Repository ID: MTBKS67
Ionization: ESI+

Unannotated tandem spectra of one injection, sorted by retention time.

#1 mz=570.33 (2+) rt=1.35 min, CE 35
Strong	541.49
Medium	482.99; 505.76; 561.27
Weak	408.41; 449.07; 492.04; 539.35; 540.01; 561.97

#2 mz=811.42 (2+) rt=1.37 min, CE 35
Strong	680.16; 736.74
Medium	666.16; 680.96; 722.99; 737.42; 788.57; 793.66; 1066.48; 1164.66; 1165.56; 1166.57; 1222.56
Weak	308.22; 456.18; 666.97; 682.45; 727.71; 728.42; 787.83; 794.41; 994.35; 995.46; 1065.45; 1067.46; 1221.51

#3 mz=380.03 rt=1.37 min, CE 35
Strong	311.92

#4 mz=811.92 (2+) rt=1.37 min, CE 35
Strong	680.16; 680.92; 736.66; 737.43; 788.87
Medium	666.09; 666.97; 722.71; 723.52; 728.57; 794.44; 1066.41; 1067.48; 1164.55; 1165.50; 1166.49; 1223.56
Weak	672.20; 793.70; 802.37; 995.41; 996.40; 1065.45; 1167.61; 1221.68; 1222.58

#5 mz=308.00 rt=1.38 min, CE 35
Strong	202.00; 244.12; 265.95; 279.99
Medium	174.95; 208.16; 209.17; 245.19
Weak	180.15; 223.03; 237.99

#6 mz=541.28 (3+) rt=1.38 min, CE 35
Strong	491.34; 736.31; 736.98
Medium	497.80; 509.77; 525.68; 679.78; 680.45
Weak	456.12; 474.97; 482.06; 582.61; 626.33; 808.33

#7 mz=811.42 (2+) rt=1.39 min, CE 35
Strong	680.17; 736.73; 737.45
Medium	666.54; 680.92; 722.98; 728.01; 788.51; 793.46; 995.42; 1066.43; 1164.52; 1165.57; 1222.53
Weak	665.94; 802.15; 1065.41; 1067.57; 1166.64; 1221.67; 1223.54; 1359.68

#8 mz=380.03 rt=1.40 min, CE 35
Strong	311.93

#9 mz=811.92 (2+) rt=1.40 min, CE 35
Strong	680.94; 737.18
Medium	666.20; 667.03; 680.14; 723.53; 737.97; 788.92; 794.14; 1164.48; 1165.52; 1166.55; 1223.53
Weak	308.17; 722.59; 728.20; 1065.45; 1066.49; 1067.46; 1222.67

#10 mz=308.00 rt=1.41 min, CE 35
Strong	202.09; 244.06; 265.94; 280.08
Medium	175.05; 208.18; 209.09; 245.19
Weak	180.18; 223.09; 238.13

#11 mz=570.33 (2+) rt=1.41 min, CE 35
Strong	541.51
Medium	482.95; 491.98; 561.48
Weak	408.39; 448.80; 505.74; 506.39; 539.34; 539.96

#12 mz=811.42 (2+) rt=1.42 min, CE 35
Strong	680.22; 736.72; 737.43
Medium	666.47; 680.97; 723.03; 728.11; 788.28; 789.02; 793.61; 1065.38; 1066.49; 1164.47; 1165.45; 1166.51; 1222.56
Weak	308.14; 538.30; 665.71; 722.36; 794.37; 994.46; 995.49; 1067.49; 1221.59; 1223.49

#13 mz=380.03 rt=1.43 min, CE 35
Strong	311.88

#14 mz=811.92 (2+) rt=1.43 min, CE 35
Strong	680.94; 736.67; 737.45; 788.86
Medium	666.60; 680.16; 722.70; 723.40; 793.76; 794.58; 1067.46; 1165.47; 1166.46; 1223.49
Weak	308.24; 667.45; 671.37; 724.10; 728.11; 728.81; 802.62; 995.54; 996.44; 1065.41; 1066.46; 1164.49; 1167.65; 1222.48

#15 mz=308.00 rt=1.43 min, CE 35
Strong	202.01; 244.07; 265.91; 280.04
Medium	175.04; 208.14; 209.19; 245.10
Weak	180.14; 216.19; 238.03

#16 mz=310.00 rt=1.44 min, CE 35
Strong	244.14; 246.11; 268.03; 281.94
Medium	202.02; 204.01; 209.14; 245.29; 247.10
Weak	174.99; 177.10; 180.22; 208.05; 210.17; 211.12; 225.10; 240.07

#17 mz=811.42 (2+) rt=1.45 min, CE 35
Strong	680.13; 736.69
Medium	666.52; 680.95; 722.67; 737.43; 788.51; 793.63; 1065.39; 1066.44; 1164.54; 1165.53; 1222.50
Weak	308.31; 538.27; 665.77; 723.44; 727.70; 728.50; 787.81; 801.64; 994.43; 995.47; 1166.49; 1221.54; 1223.60

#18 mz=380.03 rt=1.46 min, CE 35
Strong	311.90

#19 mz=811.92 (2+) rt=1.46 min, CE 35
Strong	680.65; 736.80; 737.52
Medium	666.13; 667.02; 679.87; 681.42; 723.46; 728.27; 788.83; 789.56; 794.06; 1067.49; 1164.63; 1165.51; 1166.53; 1222.24; 1223.54
Weak	308.30; 671.97; 722.63; 802.69; 995.47; 996.43; 1065.66; 1066.46; 1167.58; 1224.60

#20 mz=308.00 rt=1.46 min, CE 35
Strong	202.04; 244.05; 266.02; 279.99
Medium	175.10; 208.11; 209.19; 245.13
Weak	180.16; 216.10; 223.06; 238.01

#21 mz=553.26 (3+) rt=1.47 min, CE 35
Strong	457.01; 533.55; 541.77; 631.91; 676.58; 682.08; 690.30; 691.02; 733.04
Medium	425.90; 468.22; 473.63; 481.44; 490.63; 498.34; 532.50; 536.38; 539.08; 575.20; 575.87; 622.53; 623.51; 632.99; 637.18; 677.64; 701.84; 724.57; 820.98

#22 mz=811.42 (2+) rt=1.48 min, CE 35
Strong	680.10; 736.63
Medium	666.11; 680.95; 722.30; 723.06; 737.41; 787.74; 788.52; 793.26; 1065.43; 1164.54; 1165.51; 1221.49; 1222.52
Weak	308.22; 667.04; 728.05; 793.94; 802.03; 994.41; 995.43; 1066.43; 1166.50

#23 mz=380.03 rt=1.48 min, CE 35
Strong	311.91
Weak	310.17

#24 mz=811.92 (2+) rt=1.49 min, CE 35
Strong	680.29; 680.96; 736.85; 737.47; 788.95
Medium	666.08; 666.79; 722.65; 723.34; 728.54; 794.07; 1067.45; 1164.50; 1165.51; 1166.51; 1167.59; 1222.52; 1223.46
Weak	667.52; 724.01; 727.89; 738.49; 795.01; 802.60; 995.44; 1065.52; 1066.42; 1224.51

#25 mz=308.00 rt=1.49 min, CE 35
Strong	202.06; 244.05; 265.99; 280.00
Medium	175.06; 208.16; 209.18; 245.06
Weak	180.06; 216.11; 223.07; 238.00

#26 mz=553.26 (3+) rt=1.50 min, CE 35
Strong	541.90; 575.44; 632.04; 676.48; 690.43
Medium	420.98; 426.00; 451.43; 457.06; 468.27; 473.71; 481.11; 489.56; 504.21; 519.74; 529.47; 531.79; 533.53; 538.88; 547.30; 583.48; 621.68; 677.47; 681.65; 691.29; 701.21; 702.03; 732.87

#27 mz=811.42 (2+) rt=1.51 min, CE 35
Strong	680.46; 736.65
Medium	666.16; 679.74; 722.71; 737.45; 787.90; 788.61; 793.61; 1164.49; 1165.45; 1222.55
Weak	308.12; 666.96; 723.47; 727.77; 792.79; 801.57; 994.45; 995.44; 1065.38; 1066.42; 1166.50; 1221.53

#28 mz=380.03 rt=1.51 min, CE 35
Strong	311.95

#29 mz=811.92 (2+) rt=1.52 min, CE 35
Strong	680.90; 737.16
Medium	666.63; 680.15; 723.45; 737.95; 788.92; 794.07; 1165.56; 1166.50; 1223.58
Weak	308.30; 665.73; 667.34; 722.54; 728.70; 802.37; 994.57; 995.48; 996.53; 1065.52; 1066.38; 1067.45; 1164.59; 1222.60

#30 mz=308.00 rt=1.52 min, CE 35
Strong	202.15; 244.08; 265.93; 279.98
Medium	175.05; 208.08; 209.21; 245.13
Weak	180.21; 216.07; 223.03; 238.03
